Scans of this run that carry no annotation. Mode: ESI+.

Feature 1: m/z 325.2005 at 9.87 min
56.9851 / 28
68.9990 / 23
81.0630 / 46
83.0910 / 22
84.9371 / 23
94.9741 / 22
97.0290 / 26
99.0971 / 22
102.1390 / 25
109.0780 / 34
121.0700 / 33
123.1220 / 79
133.1691 / 24
135.0650 / 33
144.9790 / 31
201.9980 / 47
203.0311 / 25
209.0890 / 30
251.2081 / 100
265.1521 / 32
289.2170 / 23
307.1920 / 68

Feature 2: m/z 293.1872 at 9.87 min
57.0260 / 32
57.9751 / 15
58.9801 / 16
81.0090 / 41
84.0640 / 18
95.0820 / 21
101.0851 / 100
109.0900 / 16
111.0120 / 13
123.1080 / 83
137.0390 / 18
143.0861 / 20
145.0190 / 34
149.0130 / 24
165.1390 / 22
193.1120 / 35
202.0650 / 73
215.2021 / 12
219.0880 / 16
235.0590 / 19
247.1320 / 14
275.1990 / 35

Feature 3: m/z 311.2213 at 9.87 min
56.9821 / 9
68.9410 / 10
73.0851 / 18
81.0790 / 10
83.0171 / 9
85.1100 / 8
91.0960 / 19
95.0920 / 9
97.0561 / 8
109.0750 / 7
121.1370 / 9
123.0601 / 27
147.0250 / 18
149.0950 / 8
163.0990 / 8
165.0060 / 11
221.1171 / 81
225.0271 / 40
227.0430 / 7
239.1080 / 100
251.0941 / 16
293.1530 / 11

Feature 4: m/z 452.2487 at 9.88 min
81.0291 / 30
95.0510 / 22
97.0931 / 27
99.0650 / 31
102.0970 / 43
113.1370 / 18
123.1011 / 100
124.0990 / 55
143.0730 / 72
145.0580 / 21
159.0130 / 29
183.9900 / 29
202.0880 / 84
203.1230 / 16
215.1160 / 16
216.1040 / 85
250.1911 / 23
284.9640 / 66
346.2440 / 18
355.8580 / 32
407.2791 / 21
434.1700 / 17

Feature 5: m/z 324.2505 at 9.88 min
56.9740 / 5
58.9261 / 10
67.0590 / 5
69.0770 / 4
84.0890 / 11
87.0180 / 4
94.9830 / 7
97.0430 / 6
100.9670 / 8
102.0740 / 10
113.0340 / 4
115.0410 / 8
123.0891 / 16
131.0980 / 6
142.9941 / 5
145.0271 / 28
202.0430 / 32
216.1310 / 5
249.8121 / 6
250.1850 / 100
264.0870 / 5
306.0550 / 9

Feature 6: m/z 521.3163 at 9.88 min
80.9230 / 11
100.1350 / 12
102.1300 / 100
121.1130 / 10
123.1390 / 50
125.1111 / 10
132.9631 / 20
138.0940 / 21
142.9721 / 10
184.0600 / 20
202.0150 / 25
216.1260 / 21
218.9261 / 9
285.1891 / 17
298.1010 / 11
383.2941 / 12
421.1640 / 33
453.2650 / 34
456.4760 / 15
483.3130 / 41
485.3080 / 47
503.2881 / 15

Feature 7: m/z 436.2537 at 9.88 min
85.0851 / 27
94.9891 / 24
97.0220 / 52
99.0610 / 75
101.0761 / 20
102.0151 / 34
109.0511 / 26
113.1520 / 58
116.9580 / 39
121.1230 / 22
123.0910 / 100
141.0080 / 26
143.1021 / 21
155.1360 / 21
156.1911 / 18
202.0571 / 85
209.0650 / 38
227.1801 / 20
327.2180 / 25
336.1220 / 24
362.1561 / 34
418.4890 / 20

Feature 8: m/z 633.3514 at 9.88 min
81.0900 / 7
123.1531 / 38
136.0440 / 13
166.1440 / 7
202.1070 / 67
216.1320 / 100
284.1890 / 21
285.2050 / 13
298.2190 / 10
325.7641 / 18
383.3100 / 9
384.7040 / 9
391.7940 / 10
419.2120 / 32
425.7510 / 20
426.2510 / 14
432.8311 / 26
485.2720 / 20
526.3640 / 35
533.3571 / 21
567.4061 / 11
597.4091 / 7

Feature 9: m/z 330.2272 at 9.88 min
73.9930 / 20
81.0520 / 30
84.9350 / 31
86.0721 / 28
91.0331 / 44
95.1281 / 12
98.9690 / 19
100.0430 / 12
101.0200 / 13
109.0810 / 12
115.0421 / 69
123.0680 / 100
138.1141 / 14
148.9751 / 24
190.0750 / 19
195.0291 / 13
198.2171 / 14
230.1880 / 12
249.0681 / 15
267.1610 / 15
277.1620 / 14
295.1560 / 17

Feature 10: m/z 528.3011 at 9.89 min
58.9040 / 41
84.0910 / 30
87.0460 / 78
97.0570 / 36
99.0360 / 42
100.0720 / 100
101.0291 / 23
102.0800 / 35
112.9931 / 23
113.9891 / 20
117.0381 / 21
119.0800 / 21
123.1350 / 62
133.0370 / 38
158.0311 / 21
159.0261 / 16
184.1490 / 20
202.1541 / 24
227.0860 / 21
245.2350 / 19
285.2090 / 26
470.1230 / 26

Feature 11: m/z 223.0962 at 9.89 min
54.9460 / 5
83.0160 / 5
100.0610 / 9
148.9440 / 58
150.0020 / 100
163.9700 / 5
178.0150 / 12
206.1070 / 5

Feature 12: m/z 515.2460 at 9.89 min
100.1171 / 22
102.1220 / 35
119.0751 / 17
121.0090 / 27
123.0330 / 100
125.0410 / 18
137.0520 / 24
184.1131 / 21
194.9830 / 21
197.1181 / 27
202.0750 / 27
237.0891 / 22
253.0770 / 17
255.0130 / 18
285.0680 / 31
293.0961 / 18
325.1620 / 22
341.2521 / 17
351.0680 / 18
421.0910 / 17
427.0840 / 18
497.3040 / 48

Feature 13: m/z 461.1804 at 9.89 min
119.0820 / 14
123.0610 / 36
133.0350 / 100
147.0011 / 22
148.8280 / 14
165.0581 / 12
167.0251 / 12
202.0011 / 14
216.1620 / 19
217.0741 / 17
225.0270 / 19
227.0571 / 24
239.0710 / 16
241.1510 / 16
246.1860 / 13
247.2040 / 20
255.1220 / 19
269.0811 / 19
284.7690 / 11
301.0560 / 19
329.2090 / 21
443.0890 / 15

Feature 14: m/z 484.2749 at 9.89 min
81.0220 / 6
84.0881 / 11
102.1090 / 70
123.1261 / 42
142.1130 / 5
143.0840 / 5
145.0330 / 5
168.0260 / 6
184.1741 / 100
201.8670 / 6
202.2340 / 70
216.0720 / 8
228.1080 / 6
284.1930 / 35
285.0561 / 25
302.1620 / 16
324.2450 / 9
334.7320 / 6
337.1451 / 5
345.2050 / 5
385.1780 / 33
467.2020 / 9

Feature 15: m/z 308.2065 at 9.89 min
56.9480 / 20
58.9311 / 38
59.9840 / 11
68.9570 / 8
80.9761 / 11
84.9570 / 66
88.0990 / 22
101.0250 / 48
107.0880 / 10
121.1050 / 9
123.1141 / 41
124.0841 / 14
141.0060 / 8
143.1190 / 8
145.0731 / 8
203.1831 / 8
236.1130 / 8
250.2451 / 100
263.1770 / 7
265.2380 / 10
267.1090 / 9
292.0861 / 13

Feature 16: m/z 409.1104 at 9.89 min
80.9990 / 40
96.9940 / 19
102.0960 / 39
121.0700 / 19
123.1391 / 100
181.0191 / 21
193.0901 / 26
202.1521 / 38
216.1821 / 37
228.9910 / 80
237.1690 / 29
250.0790 / 21
251.0780 / 19
270.8950 / 37
275.1330 / 22
285.1870 / 19
319.1920 / 21
331.0791 / 22
335.3430 / 19
349.1340 / 42
351.1460 / 27
391.0221 / 29

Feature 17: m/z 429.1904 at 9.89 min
68.9721 / 7
81.0350 / 6
102.0431 / 4
115.0441 / 5
119.0700 / 46
120.0910 / 28
123.1350 / 28
129.0960 / 4
133.0181 / 56
134.0981 / 27
135.0620 / 4
147.0080 / 5
159.0670 / 9
175.9831 / 7
216.1181 / 100
242.1111 / 4
298.2401 / 5
359.9320 / 9

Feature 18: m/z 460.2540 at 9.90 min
81.0680 / 13
102.1420 / 15
119.1220 / 31
123.1400 / 48
133.0771 / 18
135.0651 / 10
147.0141 / 12
149.0010 / 13
158.9570 / 15
163.0470 / 10
167.0410 / 15
168.0631 / 11
202.0960 / 21
216.1750 / 99
225.0760 / 27
225.9110 / 11
240.0181 / 11
246.1230 / 100
299.0530 / 14
300.0121 / 18
328.3251 / 11
360.1270 / 47

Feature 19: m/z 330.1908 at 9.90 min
55.9240 / 12
56.9650 / 19
72.0441 / 16
74.0970 / 15
81.1171 / 31
85.0151 / 39
86.0780 / 15
90.9660 / 49
95.0990 / 13
99.0740 / 29
109.1200 / 12
115.0611 / 99
123.1640 / 100
138.1220 / 13
149.0300 / 32
166.1010 / 11
168.0670 / 16
190.0110 / 18
198.0890 / 14
267.2750 / 13
277.1980 / 15
295.1550 / 21

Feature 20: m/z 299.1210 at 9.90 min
57.0100 / 11
58.0000 / 9
81.0630 / 20
84.0730 / 9
85.0920 / 9
86.1100 / 100
94.9980 / 6
99.0150 / 6
102.0841 / 26
112.0900 / 10
115.0740 / 8
123.1131 / 91
143.0550 / 26
145.0310 / 8
159.0320 / 11
165.0490 / 10
166.0960 / 6
168.1290 / 14
193.1010 / 12
202.0690 / 26
216.1160 / 26
282.1420 / 62

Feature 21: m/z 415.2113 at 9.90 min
80.9970 / 8
90.9400 / 6
99.0550 / 6
100.0960 / 6
102.0840 / 6
109.0671 / 5
114.9560 / 5
119.0721 / 87
120.1180 / 48
123.9991 / 4
128.9471 / 6
142.9431 / 5
145.0930 / 4
158.9811 / 10
175.9980 / 6
202.1230 / 73
216.0310 / 100
242.1500 / 5
284.1940 / 13
345.9620 / 6
398.2680 / 5

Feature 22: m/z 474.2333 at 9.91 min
80.9871 / 13
100.1180 / 12
102.0100 / 16
119.1201 / 39
120.1380 / 10
123.0930 / 69
124.1531 / 9
132.9711 / 11
135.0150 / 14
159.0370 / 9
184.0780 / 9
202.0840 / 16
203.1030 / 10
216.1720 / 100
217.0671 / 10
260.0630 / 76
284.1220 / 8
299.1071 / 14
327.1400 / 13
351.4191 / 9
456.1580 / 15
457.0341 / 9

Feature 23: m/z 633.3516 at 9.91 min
84.0360 / 25
102.0691 / 16
124.0690 / 16
135.9380 / 12
184.0860 / 13
202.0830 / 69
203.0240 / 27
204.1991 / 16
216.1131 / 100
217.1150 / 46
284.1291 / 20
285.1431 / 48
326.1780 / 15
326.7360 / 18
420.3090 / 17
426.4600 / 24
426.9280 / 38
433.7850 / 27
485.2260 / 16
527.2000 / 27
534.3590 / 42
534.7130 / 14

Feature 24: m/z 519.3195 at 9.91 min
74.0491 / 16
83.9521 / 18
97.0301 / 22
102.0981 / 100
103.0920 / 20
119.1290 / 18
123.0450 / 51
133.0140 / 17
136.0300 / 20
149.0950 / 16
184.1960 / 23
202.1140 / 26
251.0651 / 16
284.0500 / 17
299.9861 / 21
334.6610 / 17
334.9700 / 16
420.0160 / 26
452.1620 / 24
484.2250 / 45
485.1830 / 15
502.2501 / 29

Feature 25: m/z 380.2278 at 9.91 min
57.0081 / 31
58.9950 / 30
85.1071 / 40
95.1071 / 29
97.0760 / 100
99.1180 / 54
101.0140 / 26
102.0800 / 52
111.0420 / 41
112.9710 / 34
121.0160 / 26
123.1590 / 98
131.0381 / 24
137.0030 / 23
202.0490 / 41
250.1211 / 35
251.0241 / 23
264.1360 / 50
284.8871 / 30
320.2820 / 26
345.0861 / 27
362.1230 / 31

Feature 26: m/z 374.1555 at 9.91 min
57.9610 / 12
73.0050 / 13
74.0180 / 9
81.0601 / 16
91.0371 / 15
123.1121 / 49
140.0751 / 10
143.0300 / 8
144.9820 / 8
147.9430 / 9
169.0490 / 9
171.2140 / 23
176.1010 / 100
184.0051 / 11
202.1200 / 30
210.2440 / 46
213.1330 / 10
216.1270 / 11
258.1490 / 12
284.7391 / 18
356.1341 / 14
358.0100 / 8

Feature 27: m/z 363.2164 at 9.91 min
56.9860 / 36
81.0320 / 17
95.0201 / 17
97.0441 / 24
121.0611 / 84
123.1441 / 46
143.0381 / 17
145.0271 / 17
148.9830 / 100
159.0950 / 20
171.0410 / 19
173.0350 / 19
187.0440 / 21
202.0580 / 29
241.1500 / 19
250.9570 / 17
267.2120 / 45
269.2080 / 31
297.0960 / 16
309.2110 / 40
327.1400 / 51
345.2050 / 31

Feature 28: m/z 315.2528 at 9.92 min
54.9221 / 45
57.0150 / 47
71.0721 / 27
81.0950 / 57
84.9710 / 65
91.0321 / 54
92.1140 / 44
102.0130 / 91
121.1100 / 63
123.1401 / 70
133.0690 / 100
139.1690 / 96
149.0161 / 84
150.9860 / 29
202.0790 / 48
203.0571 / 71
225.1420 / 27
226.0980 / 55
227.0050 / 31
241.8311 / 31
246.0930 / 31
297.1771 / 30

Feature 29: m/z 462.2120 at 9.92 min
73.0110 / 14
91.0971 / 10
102.1220 / 4
119.1191 / 11
123.0281 / 5
133.1100 / 18
147.0240 / 7
149.0470 / 12
167.0161 / 9
225.0550 / 6
341.0380 / 22
342.9750 / 4
358.9911 / 100
429.1111 / 35

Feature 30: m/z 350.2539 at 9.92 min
56.9570 / 8
80.9700 / 15
84.0050 / 11
97.0810 / 9
99.0400 / 13
102.0921 / 10
114.9850 / 7
123.1060 / 37
133.1460 / 27
135.0790 / 11
143.0531 / 35
145.0341 / 14
159.0561 / 16
171.1371 / 100
184.2360 / 33
202.1060 / 53
209.1431 / 7
216.1430 / 26
228.1140 / 8
243.1631 / 12
250.0221 / 16
315.1570 / 7

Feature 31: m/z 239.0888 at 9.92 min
69.0050 / 19
71.0611 / 18
72.9980 / 29
81.0740 / 24
88.9710 / 36
91.0790 / 46
95.0330 / 36
105.0130 / 45
107.1340 / 21
109.1260 / 31
111.1180 / 20
119.0340 / 21
121.0330 / 27
123.0540 / 49
133.0330 / 34
137.1270 / 28
165.0450 / 24
178.9590 / 49
183.0370 / 22
193.0800 / 26
197.0381 / 19
221.0600 / 100

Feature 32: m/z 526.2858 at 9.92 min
81.0660 / 5
84.0680 / 15
100.0670 / 6
102.1151 / 77
123.1190 / 27
166.0920 / 6
184.1571 / 26
202.0750 / 28
234.2180 / 6
245.0510 / 5
284.1850 / 13
285.1840 / 10
302.2450 / 8
325.6640 / 15
334.7640 / 41
375.7570 / 100
385.2110 / 16
426.2420 / 10
456.2480 / 8
467.3880 / 7
476.3930 / 59
485.3380 / 11

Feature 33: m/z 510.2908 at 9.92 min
84.0340 / 42
94.9440 / 39
97.1270 / 53
99.0041 / 73
101.0490 / 37
102.1140 / 52
111.0400 / 29
113.0340 / 63
114.9721 / 28
123.1121 / 100
184.0401 / 75
202.0071 / 66
216.1580 / 44
302.1040 / 60
392.0200 / 48
412.3520 / 31
426.2451 / 37
477.8810 / 38
483.4970 / 41
483.8880 / 40
485.2931 / 30
492.1820 / 39

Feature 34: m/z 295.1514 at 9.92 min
56.9851 / 24
73.0360 / 23
81.0350 / 5
83.0350 / 5
85.0340 / 8
91.0011 / 23
95.1130 / 6
109.0331 / 4
123.1011 / 9
131.0271 / 6
133.0980 / 8
136.9971 / 5
149.0391 / 4
175.1930 / 4
193.1631 / 6
221.1400 / 14
225.0210 / 100
226.9921 / 19
239.0670 / 4
249.1581 / 5
277.1820 / 9
295.1540 / 23

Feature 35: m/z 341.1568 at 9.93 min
54.9180 / 7
57.9460 / 10
72.9281 / 58
81.0160 / 7
84.9840 / 6
91.0360 / 66
99.0871 / 51
120.9900 / 6
123.0640 / 18
133.0250 / 20
137.0550 / 8
140.0630 / 10
165.0781 / 8
177.0690 / 100
193.0670 / 8
197.1400 / 6
209.0751 / 7
267.0700 / 8
295.1620 / 7
323.1291 / 11
324.8240 / 13
325.1990 / 10

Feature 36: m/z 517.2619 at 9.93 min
84.0840 / 18
102.0581 / 49
119.1100 / 18
121.1290 / 22
123.1050 / 100
136.9791 / 22
181.0430 / 32
184.0931 / 21
195.0421 / 24
197.0280 / 31
200.1281 / 29
202.1060 / 19
211.0280 / 15
221.0451 / 33
225.0821 / 29
237.1340 / 16
238.9980 / 49
255.0020 / 35
285.1590 / 21
294.9690 / 16
485.2540 / 18
499.1920 / 38

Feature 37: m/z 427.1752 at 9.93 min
56.9800 / 9
71.0260 / 14
121.1400 / 14
123.1291 / 12
139.0621 / 29
143.1250 / 8
184.1140 / 5
185.0930 / 25
202.1030 / 13
203.0650 / 100
216.0990 / 16
250.1640 / 7
355.9850 / 7
391.8430 / 5

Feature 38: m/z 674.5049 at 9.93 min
80.9361 / 31
97.0111 / 54
98.9430 / 54
114.9640 / 30
123.0400 / 52
133.0851 / 43
175.1621 / 100
194.9920 / 29
202.1341 / 63
216.0750 / 29
253.1830 / 31
284.2900 / 45
349.2120 / 37
354.2840 / 30
441.0641 / 36
499.2831 / 33
523.9170 / 31
524.4020 / 34
565.1320 / 40
566.9770 / 35
585.4490 / 45
638.3230 / 44

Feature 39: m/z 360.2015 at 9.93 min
81.0520 / 33
83.0310 / 19
84.0311 / 33
85.0440 / 45
97.0400 / 18
99.0520 / 60
100.1111 / 17
101.0660 / 21
102.0810 / 76
104.9630 / 16
109.0880 / 18
114.9810 / 17
123.1360 / 84
143.0210 / 17
145.0460 / 24
158.9921 / 49
163.0430 / 100
184.1420 / 18
202.0311 / 46
216.1351 / 52
259.9790 / 60
342.2360 / 17

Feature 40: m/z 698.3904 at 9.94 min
72.9860 / 9
102.0960 / 72
119.1311 / 22
123.0270 / 21
149.0710 / 27
167.0731 / 24
184.1380 / 13
221.0511 / 67
225.0670 / 71
227.0380 / 8
239.0980 / 100
281.0440 / 13
284.1121 / 9
295.1310 / 49
299.0060 / 65
313.1210 / 10
369.1300 / 59
464.1360 / 11
498.2860 / 31
558.2341 / 13
564.3580 / 8
598.3990 / 44

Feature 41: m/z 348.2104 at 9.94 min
84.0610 / 5
98.9650 / 6
113.0240 / 13
184.1711 / 100

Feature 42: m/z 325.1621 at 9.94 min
56.9410 / 46
68.9930 / 29
81.0130 / 53
83.0010 / 28
95.1180 / 42
96.9430 / 32
109.0690 / 50
121.0620 / 45
123.0580 / 100
133.0930 / 29
135.0131 / 29
143.1600 / 28
145.0500 / 33
151.0740 / 31
163.1251 / 36
165.0150 / 35
177.0490 / 31
192.9861 / 44
202.0800 / 57
251.1151 / 83
279.0780 / 36
307.0941 / 58

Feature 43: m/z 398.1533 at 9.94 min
57.0020 / 4
58.9030 / 7
69.0530 / 5
80.9611 / 8
86.9580 / 4
97.0860 / 7
99.0431 / 4
100.0360 / 5
100.9811 / 4
123.0410 / 15
142.1371 / 6
158.9971 / 5
172.1560 / 6
184.0430 / 5
184.9950 / 4
202.0791 / 13
253.0851 / 100
257.1480 / 4
279.1250 / 16
298.0901 / 5
338.0760 / 5
380.0701 / 6

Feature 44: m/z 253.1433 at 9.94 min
56.9281 / 46
69.0400 / 25
81.0560 / 33
95.0820 / 32
97.0400 / 24
99.0150 / 70
107.1350 / 24
109.0411 / 32
121.0170 / 33
123.0350 / 38
133.0540 / 24
141.0860 / 54
145.0630 / 31
155.0780 / 23
157.0600 / 25
159.0130 / 27
179.0620 / 28
182.0820 / 46
197.1281 / 100
211.0820 / 22
225.0511 / 28
235.0830 / 23

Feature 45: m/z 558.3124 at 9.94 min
58.9680 / 100
83.0761 / 20
99.0630 / 24
101.1081 / 35
102.0160 / 21
115.0130 / 19
116.9880 / 58
123.0561 / 50
131.0110 / 18
133.0001 / 17
139.0851 / 17
171.1521 / 20
175.0580 / 56
181.9911 / 21
216.0301 / 36
241.1961 / 18
282.9850 / 23
334.6551 / 17
343.3310 / 27
370.2621 / 19
425.7110 / 19
484.0800 / 19

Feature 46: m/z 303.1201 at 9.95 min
57.0601 / 15
57.9001 / 52
80.9691 / 58
84.0500 / 42
85.0340 / 22
98.9921 / 43
99.9460 / 17
102.1080 / 64
123.1160 / 100
124.0430 / 22
143.0840 / 40
145.0210 / 49
159.0340 / 17
165.0760 / 21
171.0370 / 13
201.0760 / 13
202.1680 / 82
203.1031 / 25
215.1320 / 15
257.1920 / 17
267.1080 / 14
285.2300 / 45

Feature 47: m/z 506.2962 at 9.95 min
84.0250 / 38
88.1071 / 37
97.0050 / 37
99.0860 / 48
111.0140 / 44
113.0340 / 32
115.1271 / 31
123.0690 / 100
125.1050 / 37
126.9901 / 31
149.0260 / 30
184.1181 / 37
193.1760 / 29
202.0640 / 53
213.0251 / 35
285.1011 / 30
299.1931 / 30
343.1740 / 30
406.0950 / 44
453.7701 / 29
468.3920 / 46
488.3811 / 55

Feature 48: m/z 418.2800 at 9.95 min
69.0971 / 14
81.0221 / 14
94.9830 / 19
102.1360 / 15
109.1180 / 36
119.1040 / 14
121.0971 / 23
123.1590 / 100
125.1170 / 15
145.0740 / 23
165.0100 / 18
173.0860 / 19
184.0930 / 17
195.1890 / 16
202.1761 / 62
203.0340 / 13
216.9351 / 14
229.1111 / 56
285.1950 / 19
383.2190 / 45
385.1440 / 16
406.9061 / 17

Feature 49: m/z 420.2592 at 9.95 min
56.9580 / 24
57.9441 / 7
70.9890 / 23
72.0730 / 4
83.0630 / 5
85.0500 / 16
97.1251 / 5
99.0460 / 7
108.9590 / 4
111.0520 / 4
121.0321 / 5
123.1040 / 16
149.0190 / 27
150.0200 / 13
171.1261 / 100
184.0810 / 6
202.0501 / 9
216.1920 / 7
402.2570 / 6

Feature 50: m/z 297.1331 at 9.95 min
54.9710 / 7
56.9700 / 5
69.0210 / 6
73.0250 / 4
81.0080 / 8
83.0691 / 5
111.0700 / 4
123.0990 / 4
133.0851 / 100
151.0530 / 4
165.0000 / 5
225.0130 / 5
227.0591 / 15
279.1931 / 5
283.0140 / 4

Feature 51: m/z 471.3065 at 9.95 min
81.0560 / 6
82.9530 / 6
102.0940 / 100
119.1050 / 9
123.0640 / 50
124.1291 / 6
133.0070 / 9
165.0040 / 7
170.1200 / 6
181.0650 / 6
184.0851 / 18
192.9090 / 9
202.1360 / 20
209.0501 / 10
216.0880 / 7
267.0911 / 9
302.0911 / 6
324.3080 / 10
331.2910 / 12
371.2760 / 37
453.3000 / 16
454.2830 / 16

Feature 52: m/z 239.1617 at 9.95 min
44.9491 / 49
56.9460 / 59
69.0460 / 24
72.9620 / 30
80.9970 / 20
83.1060 / 22
88.9860 / 31
91.1290 / 63
95.0501 / 30
97.0881 / 20
105.0440 / 53
107.0461 / 21
109.0640 / 41
121.0330 / 21
123.0991 / 49
137.0761 / 30
163.0110 / 27
164.9630 / 33
179.0331 / 52
193.0890 / 25
197.0350 / 35
221.1440 / 100

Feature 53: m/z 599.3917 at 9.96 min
80.9190 / 13
84.0520 / 15
96.9710 / 16
99.0360 / 18
101.0961 / 100
102.0970 / 40
113.0921 / 15
123.1221 / 55
159.1550 / 16
166.1031 / 22
184.1030 / 72
185.0900 / 32
202.1110 / 20
216.0461 / 74
217.1660 / 42
298.2391 / 74
299.1341 / 56
385.2610 / 12
386.3410 / 31
460.2140 / 15
500.2700 / 30
582.4490 / 13

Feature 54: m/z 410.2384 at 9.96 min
56.9870 / 34
59.0640 / 51
69.0560 / 47
81.1090 / 47
83.9861 / 30
85.0321 / 42
86.0500 / 71
97.0770 / 100
99.0380 / 89
101.0501 / 72
113.0660 / 52
115.0710 / 61
121.1370 / 30
123.1300 / 63
124.9960 / 30
130.9790 / 79
133.0760 / 35
184.0520 / 42
184.8471 / 28
202.0561 / 53
237.2051 / 27
392.2230 / 46

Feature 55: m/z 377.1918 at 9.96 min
54.9370 / 51
55.9931 / 49
56.9440 / 48
84.0460 / 100
85.1080 / 64
95.0400 / 46
96.9581 / 40
99.0011 / 72
101.9860 / 49
107.0960 / 37
113.1330 / 35
115.0100 / 34
121.0481 / 28
124.1230 / 44
125.0451 / 63
143.1440 / 32
184.1040 / 33
201.9040 / 50
302.0261 / 30
336.2010 / 43
343.1620 / 43
360.1541 / 34

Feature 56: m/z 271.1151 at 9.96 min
56.9930 / 27
68.9570 / 20
80.9871 / 33
95.0640 / 37
97.0730 / 21
98.9970 / 20
109.0540 / 33
121.0191 / 27
123.0290 / 26
133.0480 / 21
135.0381 / 24
142.1060 / 25
145.0401 / 41
147.0620 / 25
156.9451 / 28
159.1260 / 30
169.0770 / 26
171.1070 / 38
196.9981 / 41
211.1360 / 41
213.1600 / 60
253.1630 / 100

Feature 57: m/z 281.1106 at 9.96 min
56.9951 / 31
69.0860 / 19
72.9660 / 23
80.9810 / 22
83.0320 / 18
85.0581 / 22
91.0870 / 27
106.9721 / 30
109.1450 / 28
110.9971 / 17
115.0090 / 24
117.0940 / 100
121.1010 / 18
133.0830 / 25
135.1200 / 29
162.9940 / 65
163.9670 / 46
165.0661 / 72
221.0570 / 22
263.1810 / 42
264.9341 / 22
266.9410 / 30

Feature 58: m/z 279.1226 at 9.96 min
57.0101 / 13
60.9250 / 4
149.0280 / 100
219.0460 / 7

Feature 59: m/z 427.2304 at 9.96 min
56.9810 / 9
71.0471 / 14
81.0461 / 7
121.1021 / 12
123.1380 / 12
139.1591 / 28
143.0181 / 9
184.1490 / 6
185.1451 / 26
202.1510 / 15
203.1091 / 100
216.1400 / 18
250.1640 / 7
355.9420 / 5

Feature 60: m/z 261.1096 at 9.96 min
56.9811 / 50
80.9860 / 48
95.0370 / 51
123.0470 / 45
133.0290 / 62
135.1541 / 37
145.0820 / 32
147.0840 / 32
155.0170 / 44
158.9711 / 40
159.9961 / 30
162.8960 / 38
164.9970 / 67
173.0970 / 37
187.1270 / 40
191.0200 / 32
200.9970 / 57
203.0730 / 35
205.0361 / 31
215.0461 / 36
219.1280 / 63
243.1940 / 100

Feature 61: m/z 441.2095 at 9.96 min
81.1040 / 15
84.1120 / 17
99.0630 / 100
102.0700 / 31
119.0471 / 14
123.1021 / 52
133.0860 / 12
140.1110 / 13
143.1281 / 19
184.1541 / 36
193.1780 / 11
202.1600 / 32
221.1081 / 8
235.0650 / 8
284.8500 / 12
309.1380 / 7
311.0440 / 12
325.1781 / 7
334.7440 / 11
345.6610 / 12
352.1971 / 46
423.2360 / 8

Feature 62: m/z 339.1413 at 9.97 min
56.9390 / 45
69.0680 / 30
81.0080 / 72
83.0361 / 29
85.0170 / 29
95.0920 / 33
110.9700 / 25
121.0841 / 36
123.0701 / 100
133.1790 / 31
143.0570 / 55
145.0870 / 49
184.0861 / 28
202.1070 / 45
203.0070 / 32
208.9951 / 43
251.0270 / 24
253.0560 / 23
265.1140 / 31
279.0430 / 53
303.2540 / 24
321.0331 / 59

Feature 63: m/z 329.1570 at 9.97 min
56.9440 / 18
57.9670 / 14
81.1120 / 49
84.0260 / 25
85.0340 / 36
99.0400 / 28
102.1210 / 43
123.1320 / 100
143.0961 / 60
145.0450 / 36
158.9540 / 12
163.0210 / 12
202.0730 / 70
216.2070 / 23
221.0300 / 53
225.0750 / 22
227.0670 / 13
228.1660 / 29
239.0410 / 84
243.0990 / 10
246.1540 / 13
310.2260 / 11

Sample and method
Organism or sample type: Homo sapiens
Instrument: Orbitrap Eclipse
Preparation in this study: NIST SRM 1950 plasma lipid extract, capillary nanoLC, nanoelectrospray, Orbitrap Eclipse; data-dependent MS/MS acquired in Orbitrap or linear ion trap.
Method: MS/MS in quadrupole linear ion trap
Material: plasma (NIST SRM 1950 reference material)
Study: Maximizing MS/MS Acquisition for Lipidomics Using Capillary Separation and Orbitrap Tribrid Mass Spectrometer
